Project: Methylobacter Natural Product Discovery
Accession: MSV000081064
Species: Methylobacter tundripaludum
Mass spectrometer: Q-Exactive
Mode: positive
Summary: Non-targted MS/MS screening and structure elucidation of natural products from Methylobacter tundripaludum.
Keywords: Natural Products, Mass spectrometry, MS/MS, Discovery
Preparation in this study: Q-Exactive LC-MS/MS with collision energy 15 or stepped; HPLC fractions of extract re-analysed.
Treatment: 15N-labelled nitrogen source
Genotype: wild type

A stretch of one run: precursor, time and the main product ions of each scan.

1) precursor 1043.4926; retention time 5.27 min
	73.0781,132
	85.0416,109
	103.0651,227
	135.0441,65
	171.1277,620
	199.1226,461
	215.1070,120
	243.0890,147
	243.1017,999
	261.1125,142
	283.1092,708
	299.1872,89
	301.1197,576
	465.2643,77

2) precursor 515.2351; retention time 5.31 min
	142.1452,71
	152.0121,73
	165.9638,73
	271.2715,63
	293.1328,624
	308.8659,70
	325.1595,999
	351.1400,81
	351.6647,65
	359.0887,71
	430.4993,74
	451.5270,76
	485.2701,252
	515.2358,91

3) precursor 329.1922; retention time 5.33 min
	177.0885,86
	191.1041,549
	193.1198,999
	221.1148,235
	223.1305,348
	253.1407,70
	329.1931,310

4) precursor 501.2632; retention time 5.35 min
	148.9962,41
	185.0548,56
	193.8784,44
	261.1069,154
	337.1595,999
	367.1703,171
	439.2278,995
	471.2538,185
	501.2649,156

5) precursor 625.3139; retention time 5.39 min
	217.0812,313
	249.1072,999
	261.1070,145
	279.1174,41
	293.1330,68
	337.1596,678
	367.1706,467
	369.1862,163
	399.1968,145
	531.2516,42
	563.2781,101

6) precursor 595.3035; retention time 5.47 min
	177.0883,53
	207.0991,41
	249.1069,415
	261.1069,43
	337.1592,999
	369.1859,334

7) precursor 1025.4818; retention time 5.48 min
	149.0728,542
	171.1277,640
	199.1225,714
	233.1068,500
	243.0913,563
	243.1015,999
	255.1143,299
	261.1144,399
	279.1249,336
	283.1090,911
	301.1192,444
	319.1329,367
	561.2283,468
	579.2385,735

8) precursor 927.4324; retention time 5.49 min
	71.0624,403
	85.0415,205
	103.0650,454
	141.0677,190
	149.0836,181
	169.0626,899
	171.1276,999
	199.1225,558
	243.0889,231
	243.1017,227
	257.1302,239
	261.1123,264
	303.1350,201
	365.1986,251

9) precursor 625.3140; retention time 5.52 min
	217.0810,96
	249.1069,740
	261.1069,59
	281.1328,183
	293.1327,190
	337.1592,999
	355.1702,79
	367.1701,321
	369.1857,87

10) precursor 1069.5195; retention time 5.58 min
	85.0416,123
	103.0651,565
	149.0837,137
	169.0627,999
	171.1277,651
	199.1227,687
	243.0890,119
	243.1019,407
	245.1174,140
	257.1302,119
	261.1124,298
	285.1250,226
	303.1353,362
	563.2416,122

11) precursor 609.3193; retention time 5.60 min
	249.1071,426
	337.1594,999
	351.1755,75
	383.2018,373

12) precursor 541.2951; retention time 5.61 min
	165.0885,183
	177.0885,709
	195.0990,186
	207.0991,999
	283.1510,396

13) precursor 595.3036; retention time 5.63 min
	163.0733,41
	177.0889,65
	207.0997,53
	211.1001,46
	217.0818,43
	249.1078,340
	261.1078,331
	293.1338,443
	325.1603,400
	337.1605,999
	369.1872,136

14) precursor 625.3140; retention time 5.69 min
	217.0814,59
	249.1074,231
	261.1073,295
	293.1333,521
	325.1598,614
	337.1599,999
	563.2784,148

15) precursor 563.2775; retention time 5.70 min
	169.0629,155
	185.0964,66
	207.0993,70
	217.0815,115
	243.1022,65
	249.1072,136
	261.1072,456
	293.1332,535
	325.1598,517
	337.1599,999

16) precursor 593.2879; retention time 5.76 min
	249.1070,450
	261.1069,161
	293.1328,91
	325.1593,85
	337.1594,999
	593.2883,48

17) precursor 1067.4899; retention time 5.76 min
	236.1085,66
	305.7617,76
	429.1530,69
	487.2456,72
	557.2285,107
	585.2236,101
	693.5491,67
	728.4354,69
	831.2029,75
	846.1887,67
	847.3796,74
	902.6672,66
	1049.4799,999
	1067.4891,94

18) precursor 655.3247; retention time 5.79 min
	217.0811,235
	249.1070,254
	261.1069,335
	281.1329,111
	293.1328,370
	325.1594,466
	337.1593,999
	369.1860,168
	563.2778,219

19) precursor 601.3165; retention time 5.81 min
	163.0728,735
	165.0885,131
	177.0884,752
	195.0989,257
	207.0990,999
	209.1147,88
	223.1304,118
	225.1096,270
	237.1095,65
	239.1251,608
	253.1407,279
	269.1354,227
	283.1509,262

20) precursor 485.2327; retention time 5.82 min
	91.9270,70
	163.0729,97
	165.0885,75
	177.0885,292
	222.8961,70
	224.9103,68
	337.1594,854
	350.2603,75
	381.1108,65
	381.1858,95
	388.7994,75
	399.3807,67
	403.1494,64
	485.2330,999

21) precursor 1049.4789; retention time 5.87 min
	133.0339,34
	156.0943,36
	355.1289,33
	409.1537,33
	487.2462,169
	527.1473,32
	553.2448,34
	557.2287,121
	617.2983,180
	698.7181,37
	773.9294,31
	790.2581,35
	847.3815,124
	1049.4806,999

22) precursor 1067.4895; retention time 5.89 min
	487.2462,113
	557.2286,140
	617.2990,118
	847.3798,43
	1049.4810,999
	1067.4889,152

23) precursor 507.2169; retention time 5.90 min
	177.0885,197
	207.0991,169
	277.1382,67
	305.1327,28
	324.1518,66
	337.1594,177
	349.1600,53
	351.1756,93
	381.1861,427
	383.2018,93
	384.1732,64
	434.1650,48
	475.1916,90
	507.2178,999

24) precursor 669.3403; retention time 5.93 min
	165.0888,243
	177.0887,346
	195.0993,106
	207.0995,251
	249.1075,544
	261.1072,100
	293.1334,182
	337.1599,999
	381.1868,152
	413.2126,81
	669.3423,370

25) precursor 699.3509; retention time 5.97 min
	177.0888,102
	207.0994,146
	217.0815,132
	249.1075,101
	261.1073,140
	263.1230,47
	283.1515,40
	293.1334,999
	337.1600,326
	355.1709,62
	367.1708,63
	369.1862,74
	637.3153,49
	669.3417,58

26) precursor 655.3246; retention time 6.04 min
	177.0885,69
	207.0991,85
	217.0811,167
	249.1071,183
	261.1068,203
	279.1173,289
	291.1173,640
	293.1329,661
	323.1436,73
	325.1593,848
	337.1593,999
	355.1705,70
	367.1702,117
	593.2882,153

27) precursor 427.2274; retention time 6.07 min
	151.0728,17
	163.0729,42
	165.0885,13
	177.0885,242
	193.1198,112
	195.0990,16
	223.1303,56
	253.1407,40
	303.1560,34
	335.1795,10
	383.2018,10
	395.2016,66
	427.2279,999

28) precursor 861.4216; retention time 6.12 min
	71.0625,138
	85.0416,284
	103.0651,543
	141.0677,181
	149.0837,237
	169.0628,999
	171.1278,568
	199.1227,361
	227.1070,185
	243.0890,204
	243.1021,334
	257.1303,244
	261.1125,220
	285.1250,192

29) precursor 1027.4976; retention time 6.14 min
	71.0625,215
	73.0781,180
	85.0416,253
	103.0650,437
	169.0627,999
	171.1277,855
	199.1226,605
	243.0891,176
	243.1020,259
	257.1302,171
	261.1123,318
	285.1248,226
	299.1874,179
	303.1353,250

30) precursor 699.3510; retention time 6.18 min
	165.0885,420
	177.0884,557
	195.0990,428
	207.0991,673
	217.0811,88
	249.1071,389
	261.1070,134
	279.1172,108
	283.1511,187
	293.1328,438
	337.1594,999
	381.1861,157
	383.2015,93
	699.3511,175

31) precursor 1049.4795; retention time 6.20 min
	91.9278,33
	355.1292,41
	427.1757,85
	487.2461,105
	553.2445,29
	557.2292,182
	617.2993,25
	653.3102,28
	697.3838,25
	755.3444,105
	847.3806,124
	855.4086,27
	927.0975,26
	1049.4806,999

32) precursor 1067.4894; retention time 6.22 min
	169.0626,55
	171.1277,48
	199.1225,48
	243.1015,50
	257.1303,77
	261.1124,79
	307.1556,46
	363.4025,46
	487.2464,160
	557.2289,143
	847.3820,76
	1031.4578,45
	1049.4802,999
	1067.4904,72

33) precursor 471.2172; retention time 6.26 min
	217.0810,54
	249.1067,45
	261.1069,106
	263.1224,46
	293.1329,283
	321.1280,352
	335.1434,81
	353.1546,999
	367.1703,70

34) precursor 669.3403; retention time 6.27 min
	165.0884,124
	177.0884,230
	207.0990,179
	217.0811,129
	249.1069,247
	261.1068,229
	283.1511,84
	293.1328,476
	307.1482,117
	337.1592,999
	351.1752,164
	367.1701,163
	369.1863,92
	383.2015,171

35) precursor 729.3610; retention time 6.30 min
	165.0886,123
	177.0885,518
	195.0990,137
	207.0992,618
	249.1070,155
	261.1070,397
	271.1573,82
	293.1331,999
	319.1488,85
	337.1594,744
	355.1707,103
	367.1703,125
	545.9271,82
	554.5629,82

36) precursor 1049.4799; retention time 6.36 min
	180.0210,44
	355.1288,52
	439.7941,50
	473.1942,45
	487.2459,64
	557.2283,139
	617.2997,59
	755.3427,67
	788.4579,50
	847.3807,176
	855.4099,81
	856.1697,46
	877.1896,46
	1049.4795,999

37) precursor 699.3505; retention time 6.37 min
	177.0883,399
	207.0990,465
	249.1070,67
	261.1067,373
	283.1508,134
	293.1328,999
	325.1595,67
	337.1591,802
	369.1859,196
	381.1860,85
	413.2120,273
	575.2778,219
	607.3033,163
	651.3300,937

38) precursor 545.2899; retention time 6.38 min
	157.0838,41
	163.0726,37
	177.0883,86
	367.1703,879
	483.2540,255
	485.2699,77
	515.2800,208
	545.2909,999

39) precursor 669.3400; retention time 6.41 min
	177.0885,54
	207.0991,57
	261.1070,236
	293.1329,579
	325.1594,406
	337.1594,999
	367.1705,76
	607.3041,64

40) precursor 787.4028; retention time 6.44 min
	148.9437,80
	177.0885,781
	207.0991,422
	306.9337,71
	310.1479,106
	331.0661,74
	337.1595,999
	367.1707,84
	381.1859,88
	406.2553,69
	411.1961,128
	441.2072,99
	478.2623,69
	775.5148,109

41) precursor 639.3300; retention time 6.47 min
	293.1332,631
	325.1597,464
	337.1597,999

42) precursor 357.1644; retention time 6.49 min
	165.0887,999
	177.0887,169
	195.0992,335
	207.0993,101

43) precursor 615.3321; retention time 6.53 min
	163.0728,619
	177.0885,748
	195.0989,80
	207.0991,999
	209.1148,44
	237.1097,140
	239.1252,283
	253.1406,416
	269.1355,72
	273.1671,71
	283.1509,412
	345.1952,74
	438.5308,46
	557.0128,42

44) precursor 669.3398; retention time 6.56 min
	261.1068,203
	293.1328,64
	325.1593,105
	337.1593,999
	369.1859,330
	607.3038,68

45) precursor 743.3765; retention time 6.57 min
	177.0885,324
	207.0990,220
	261.1070,327
	305.1326,43
	337.1593,934
	381.1862,98
	383.2016,58
	413.2118,133
	681.3408,999

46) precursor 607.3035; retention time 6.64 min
	163.0727,73
	177.0884,222
	249.1068,68
	261.1070,245
	265.1486,72
	294.2331,69
	327.2232,66
	334.2593,77
	335.2423,66
	337.1594,999
	369.1863,266
	376.0900,70
	382.3658,68
	412.9316,68

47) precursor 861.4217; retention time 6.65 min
	85.0415,240
	103.0650,680
	131.0600,230
	141.0677,243
	149.0837,278
	169.0626,999
	171.1277,576
	199.1225,538
	243.0889,331
	243.1020,240
	257.1299,290
	261.1126,243
	285.1248,322
	303.1351,212

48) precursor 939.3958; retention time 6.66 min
	121.0647,753
	141.0442,397
	147.0804,351
	159.0701,208
	161.0835,290
	173.0961,518
	177.0806,546
	213.0784,676
	245.0703,544
	245.0831,324
	249.1146,999
	259.0987,291
	277.1093,357
	285.0778,429

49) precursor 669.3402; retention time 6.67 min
	207.0989,46
	261.1067,188
	293.1326,332
	325.1591,315
	337.1590,999
	367.1704,86
	369.1856,180
	607.3033,47

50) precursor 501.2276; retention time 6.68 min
	163.0726,259
	177.0884,157
	207.0990,53
	276.1299,156
	308.1194,75
	321.1277,78
	337.1590,999
	353.1545,73
	397.1807,95

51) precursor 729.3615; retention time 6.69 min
	167.0833,40
	177.0884,126
	207.0989,96
	261.1068,285
	283.1505,42
	293.1326,438
	323.1433,197
	325.1590,280
	337.1590,477
	355.1700,449
	367.1701,999
	399.1963,110
	637.3148,42

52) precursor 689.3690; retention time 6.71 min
	163.0727,149
	177.0883,713
	207.0989,999
	223.1301,54
	237.1093,55
	239.1249,111
	253.1406,106
	269.1351,51
	283.1508,323
	301.1609,57

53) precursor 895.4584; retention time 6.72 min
	125.9060,47
	249.1067,586
	261.1066,401
	293.1326,146
	325.1591,51
	337.1589,999
	352.3250,46
	369.1858,222
	383.3876,47
	487.2244,272
	606.3691,46
	639.6483,50
	705.5182,54
	819.5392,49

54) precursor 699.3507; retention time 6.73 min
	177.0883,42
	207.0988,45
	261.1067,203
	263.1223,67
	293.1326,488
	305.1326,41
	323.1434,112
	325.1591,269
	337.1590,868
	355.1700,999
	367.1700,604
	369.1857,74

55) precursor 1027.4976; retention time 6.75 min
	71.0624,251
	85.0414,265
	103.0649,358
	141.0674,185
	169.0625,999
	171.1274,821
	199.1223,637
	243.0886,225
	243.1016,331
	257.1299,190
	261.1121,267
	267.1481,174
	285.1245,309
	303.1347,367

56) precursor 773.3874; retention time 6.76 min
	177.0887,72
	207.0993,114
	261.1073,80
	337.1599,999
	367.1709,486
	399.1971,71
	711.3521,208

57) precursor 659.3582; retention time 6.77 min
	163.0730,230
	177.0887,999
	207.0993,873
	223.1308,66
	237.1099,42
	239.1255,88
	253.1412,135
	269.1358,47
	283.1514,208

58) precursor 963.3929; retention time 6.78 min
	307.0969,60
	401.1502,526
	425.1501,78
	443.1607,999
	661.2759,56
	671.0385,45
	704.3176,45
	744.9826,46
	805.3466,72
	807.2146,45
	862.5932,49
	905.0647,48
	945.3837,79
	963.3951,448

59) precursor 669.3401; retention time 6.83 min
	207.0991,47
	261.1070,123
	263.1226,53
	293.1330,803
	323.1439,173
	325.1595,504
	337.1594,999
	355.1706,316
	367.1707,894

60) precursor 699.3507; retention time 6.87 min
	207.0989,43
	261.1066,232
	291.1169,349
	293.1326,167
	307.1483,53
	323.1434,102
	325.1591,107
	337.1590,825
	355.1700,48
	367.1700,999
	369.1857,243
	399.1961,410
	637.3142,87
